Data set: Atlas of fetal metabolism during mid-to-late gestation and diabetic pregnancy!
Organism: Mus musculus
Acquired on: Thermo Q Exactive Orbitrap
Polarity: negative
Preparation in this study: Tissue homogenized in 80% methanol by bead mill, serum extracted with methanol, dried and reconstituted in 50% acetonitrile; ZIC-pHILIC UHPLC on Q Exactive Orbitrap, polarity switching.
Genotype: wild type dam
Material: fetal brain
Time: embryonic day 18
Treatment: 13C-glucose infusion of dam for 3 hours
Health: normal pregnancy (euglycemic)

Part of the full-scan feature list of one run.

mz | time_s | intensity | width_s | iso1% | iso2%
783.064 | 750 | 2.5e4 | 23 | - | -
362.015 | 750 | 2.1e4 | 23 | - | -
246.959 | 750 | 2.1e4 | 39 | - | -
159.546 | 750 | 2.0e4 | 17 | - | -
198.039 | 750 | 1.8e4 | 14 | - | -
307.065 | 750 | 1.8e4 | 14 | - | -
122.031 | 750 | 1.7e4 | 550 | - | -
187.095 | 750 | 1.4e4 | 450 | - | -
172.096 | 750 | 1.4e4 | 155 | - | -
169.121 | 750 | 1.1e4 | 211 | - | -
167.052 | 750 | 9.7e3 | 147 | - | -
137.530 | 753 | 1.8e5 | 20 | - | -
984.175 | 753 | 1.4e5 | 20 | 39 | 23
80.015 | 753 | 1.4e5 | 20 | - | -
196.059 | 753 | 1.1e5 | 20 | - | -
71.237 | 753 | 1.0e5 | 14 | - | -
679.079 | 753 | 9.6e4 | 20 | 34 | -
358.006 | 753 | 8.2e4 | 30 | - | -
380.026 | 753 | 7.5e4 | 20 | - | -
150.520 | 753 | 6.8e4 | 20 | - | -
665.086 | 753 | 5.8e4 | 20 | - | -
398.036 | 753 | 5.4e4 | 20 | - | -
761.086 | 753 | 5.0e4 | 23 | - | -
417.990 | 753 | 4.8e4 | 20 | - | -
852.213 | 753 | 4.6e4 | 20 | - | -
129.027 | 753 | 4.3e4 | 20 | - | -
213.062 | 753 | 4.2e4 | 20 | - | -
306.062 | 753 | 3.9e4 | 20 | - | -
129.515 | 753 | 3.3e4 | 16 | - | -
107.520 | 753 | 2.9e4 | 20 | - | -
687.068 | 753 | 2.8e4 | 23 | - | -
184.931 | 753 | 2.8e4 | 98 | - | -
360.040 | 753 | 2.4e4 | 29 | - | -
896.172 | 753 | 1.9e4 | 17 | - | -
73.679 | 753 | 1.8e4 | 20 | - | -
80.266 | 753 | 1.5e4 | 14 | - | -
143.010 | 753 | 1.5e4 | 512 | - | -
196.034 | 753 | 1.5e4 | 23 | - | -
708.063 | 753 | 1.4e4 | 20 | - | -
264.158 | 753 | 1.2e4 | 141 | - | -
190.988 | 753 | 1.1e4 | 16 | - | -
156.010 | 753 | 1.1e4 | 96 | - | -
166.029 | 753 | 1.1e4 | 473 | - | -
502.009 | 757 | 8.9e4 | 26 | 24 | -
320.005 | 757 | 7.5e4 | 20 | - | -
423.036 | 757 | 6.8e4 | 23 | - | -
302.067 | 757 | 6.7e4 | 23 | - | -
440.004 | 757 | 5.6e4 | 33 | - | -
701.059 | 757 | 5.5e4 | 23 | 39 | -
302.103 | 757 | 5.4e4 | 23 | - | -
320.129 | 757 | 4.8e4 | 23 | - | -
182.949 | 757 | 3.3e4 | 43 | - | -
874.193 | 757 | 2.8e4 | 23 | 65 | -
159.502 | 757 | 2.2e4 | 20 | - | -
532.149 | 757 | 2.2e4 | 23 | - | -
501.013 | 757 | 1.9e4 | 23 | - | -
127.013 | 757 | 1.8e4 | 279 | - | -
455.981 | 757 | 1.7e4 | 26 | - | -
137.022 | 757 | 1.4e4 | 109 | - | -
96.991 | 757 | 1.2e4 | 333 | - | -
707.069 | 760 | 6.1e4 | 30 | - | -
723.039 | 760 | 3.1e4 | 23 | - | -
244.164 | 760 | 2.9e4 | 23 | - | -
379.986 | 760 | 2.8e4 | 29 | - | -
344.026 | 760 | 2.2e4 | 26 | - | -
100.038 | 760 | 1.7e4 | 57 | - | -
126.054 | 760 | 1.6e4 | 56 | - | -
144.109 | 760 | 1.4e4 | 240 | - | -
173.116 | 760 | 1.1e4 | 58 | - | -
364.011 | 764 | 8.2e4 | 20 | - | -
182.987 | 764 | 8.1e4 | 53 | - | -
386.005 | 764 | 6.5e4 | 20 | - | -
462.001 | 764 | 6.1e4 | 20 | - | -
306.164 | 764 | 4.9e4 | 23 | - | -
379.998 | 764 | 3.5e4 | 36 | - | -
385.992 | 764 | 3.0e4 | 20 | - | -
184.985 | 764 | 2.9e4 | 77 | - | -
535.991 | 764 | 2.0e4 | 26 | - | -
446.015 | 764 | 1.7e4 | 26 | - | -
79.955 | 764 | 1.3e4 | 323 | - | -
212.087 | 764 | 1.2e4 | 13 | - | -
88.986 | 764 | 1.1e4 | 27 | - | -
350.857 | 767 | 1.8e4 | 20 | - | -
557.974 | 767 | 1.8e4 | 13 | - | -
123.944 | 767 | 1.3e4 | 44 | - | -
457.017 | 767 | 1.2e4 | 13 | - | -
309.051 | 767 | 1.1e4 | 13 | - | -
118.931 | 767 | 8.7e3 | 43 | - | -
195.904 | 770 | 1.6e5 | 40 | 8 | -
272.881 | 770 | 1.3e5 | 33 | - | -
170.995 | 770 | 1.1e5 | 306 | - | -
494.170 | 770 | 4.0e4 | 13 | - | -
196.901 | 770 | 3.9e4 | 33 | - | -
516.153 | 770 | 3.7e4 | 16 | - | -
273.881 | 770 | 2.9e4 | 26 | - | -
276.930 | 770 | 2.2e4 | 125 | - | -
407.987 | 770 | 1.3e4 | 13 | - | -
115.919 | 770 | 1.3e4 | 17 | - | -
265.043 | 770 | 1.2e4 | 13 | - | -
116.913 | 770 | 1.2e4 | 72 | - | -
388.889 | 770 | 1.0e4 | 27 | - | -
187.059 | 770 | 1.0e4 | 240 | - | -
144.914 | 770 | 9.3e3 | 23 | - | -
182.937 | 773 | 5.7e4 | 33 | - | -
112.935 | 773 | 3.2e4 | 23 | - | -
290.892 | 773 | 2.4e4 | 23 | - | -
411.086 | 773 | 2.0e4 | 104 | - | -
336.896 | 773 | 1.6e4 | 108 | - | -
274.878 | 773 | 1.3e4 | 23 | - | -
116.940 | 773 | 9.9e3 | 69 | - | -
319.061 | 777 | 5.4e4 | 20 | - | -
341.189 | 777 | 2.8e4 | 16 | - | -
175.023 | 777 | 2.3e4 | 100 | - | -
343.060 | 777 | 2.2e4 | 37 | - | -
293.174 | 777 | 2.0e4 | 364 | - | -
195.049 | 777 | 1.2e4 | 72 | - | -
216.926 | 777 | 1.1e4 | 107 | - | -
197.956 | 777 | 1.1e4 | 139 | - | -
164.033 | 777 | 9.1e3 | 293 | - | -
279.066 | 780 | 7.5e4 | 30 | - | -
293.061 | 780 | 7.3e4 | 27 | - | -
271.079 | 780 | 5.9e4 | 27 | - | -
174.100 | 780 | 4.8e4 | 30 | - | -
315.042 | 780 | 3.6e4 | 30 | - | -
362.145 | 780 | 3.5e4 | 27 | - | -
183.027 | 780 | 3.5e4 | 105 | - | -
173.077 | 780 | 2.9e4 | 23 | - | -
251.092 | 780 | 2.1e4 | 27 | - | -
154.060 | 780 | 1.7e4 | 47 | - | -
369.182 | 780 | 1.7e4 | 13 | - | -
391.164 | 780 | 1.4e4 | 13 | - | -
176.112 | 780 | 1.4e4 | 24 | - | -
445.190 | 780 | 1.4e4 | 13 | - | -
475.159 | 780 | 1.4e4 | 13 | - | -
251.051 | 780 | 1.2e4 | 27 | - | -
407.045 | 780 | 1.1e4 | 27 | - | -
94.975 | 780 | 9.9e3 | 55 | - | -
155.945 | 780 | 9.6e3 | 154 | - | -
145.060 | 780 | 9.5e3 | 94 | - | -
94.991 | 783 | 1.4e5 | 85 | - | -
369.195 | 783 | 1.2e5 | 20 | 18 | -
235.077 | 783 | 1.1e5 | 30 | - | -
232.923 | 783 | 7.2e4 | 118 | - | -
347.213 | 783 | 7.0e4 | 20 | 19 | -
384.189 | 783 | 6.8e4 | 27 | - | -
213.082 | 783 | 6.8e4 | 24 | - | -
301.048 | 783 | 6.7e4 | 30 | - | -
253.075 | 783 | 5.6e4 | 30 | - | -
178.058 | 783 | 5.4e4 | 27 | - | -
174.953 | 783 | 5.3e4 | 147 | - | -
229.060 | 783 | 4.5e4 | 30 | - | -
257.085 | 783 | 4.5e4 | 30 | - | -
391.177 | 783 | 3.8e4 | 20 | - | -
295.031 | 783 | 3.2e4 | 30 | - | -
211.058 | 783 | 2.8e4 | 30 | - | -
182.929 | 783 | 2.6e4 | 27 | - | -
156.076 | 783 | 2.2e4 | 27 | - | -
295.040 | 783 | 1.6e4 | 27 | - | -
337.025 | 783 | 1.6e4 | 24 | - | -
341.040 | 783 | 1.5e4 | 30 | - | -
293.049 | 783 | 1.4e4 | 24 | - | -
222.083 | 783 | 1.3e4 | 24 | - | -
467.172 | 783 | 1.2e4 | 17 | - | -
315.030 | 783 | 1.1e4 | 30 | - | -
400.994 | 783 | 9.9e3 | 24 | - | -
262.075 | 783 | 9.8e3 | 17 | - | -
384.127 | 783 | 9.5e3 | 24 | - | -
215.080 | 783 | 9.2e3 | 20 | - | -
130.040 | 783 | 9.0e3 | 114 | - | -
319.046 | 787 | 3.0e4 | 27 | - | -
335.023 | 787 | 1.6e4 | 30 | - | -
317.022 | 787 | 1.4e4 | 27 | - | -
485.022 | 787 | 1.1e4 | 24 | - | -
154.945 | 790 | 9.2e4 | 178 | - | -
308.055 | 790 | 3.0e4 | 202 | - | -
385.030 | 790 | 9.2e3 | 24 | - | -
173.955 | 794 | 7.3e4 | 203 | 13 | -
233.922 | 794 | 1.3e4 | 118 | - | -
178.421 | 794 | 9.3e3 | 17 | - | -
124.005 | 797 | 2.9e4 | 150 | - | -
317.871 | 797 | 1.7e4 | 27 | - | -
238.868 | 797 | 1.1e4 | 132 | - | -
194.944 | 797 | 9.8e3 | 90 | - | -
310.900 | 797 | 9.3e3 | 126 | - | -
94.981 | 797 | 8.8e3 | 106 | - | -
198.952 | 800 | 4.1e4 | 349 | - | -
153.065 | 800 | 1.8e4 | 31 | - | -
180.950 | 800 | 1.2e4 | 258 | - | -
99.006 | 800 | 9.3e3 | 21 | - | -
136.947 | 804 | 2.7e4 | 254 | - | -
307.993 | 804 | 1.1e4 | 186 | - | -
328.056 | 804 | 9.9e3 | 167 | - | -
182.954 | 807 | 6.8e4 | 139 | - | -
258.919 | 807 | 2.4e4 | 170 | - | -
184.950 | 807 | 2.0e4 | 108 | - | -
286.011 | 807 | 2.0e4 | 171 | - | -
184.952 | 807 | 1.8e4 | 87 | - | -
152.925 | 807 | 1.7e4 | 261 | - | -
240.888 | 807 | 1.1e4 | 296 | - | -
449.101 | 811 | 1.5e5 | 21 | 29 | 21
